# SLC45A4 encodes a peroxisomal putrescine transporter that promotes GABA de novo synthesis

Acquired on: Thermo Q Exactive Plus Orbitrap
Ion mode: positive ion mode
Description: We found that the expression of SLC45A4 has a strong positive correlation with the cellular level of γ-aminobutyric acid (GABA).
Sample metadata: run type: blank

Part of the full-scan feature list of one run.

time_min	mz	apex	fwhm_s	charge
0.07	87.092	1.3e6	5	1
0.10	265.955	2.2e5	82	-
0.11	107.967	3.1e5	80	-
0.11	224.979	1.3e5	82	-
0.12	189.969	1.2e5	80	-
0.12	184.003	1.1e5	82	-
0.12	305.948	8.0e4	81	-
0.12	225.029	6.6e4	85	-
0.12	213.931	5.2e4	79	-
0.13	347.958	9.8e4	80	-
0.13	229.962	6.9e4	80	-
1.17	850.249	2.1e5	8	1
1.17	817.257	7.2e4	6	1
1.17	801.550	6.5e4	6	-
1.17	776.230	5.0e5	8	1
1.17	721.505	2.1e5	7	1
1.17	731.244	1.2e5	8	1
1.17	924.267	8.2e4	7	1
1.18	663.452	2.4e5	8	-
1.18	708.510	1.9e5	8	1
1.18	685.434	1.1e5	7	1
1.19	680.479	6.9e5	8	1
1.19	656.225	2.6e5	7	1
1.19	633.149	1.8e5	7	-
1.19	558.170	9.3e4	7	-
1.19	804.261	8.6e4	8	1
1.19	723.141	7.0e4	7	1
1.19	744.239	6.7e4	8	1
1.19	628.193	1.8e6	7	1
1.19	702.212	1.1e6	7	1
1.19	730.243	1.5e5	8	-
1.19	649.123	1.1e5	7	1
1.19	612.162	1.0e5	7	-
1.19	707.167	9.7e4	7	1
1.19	114.073	5.0e4	7	-
1.20	664.455	1.2e5	8	-
1.20	632.190	1.1e5	7	-
1.20	538.144	1.0e5	7	-
1.20	635.147	7.6e4	6	-
1.20	781.185	4.9e4	6	-
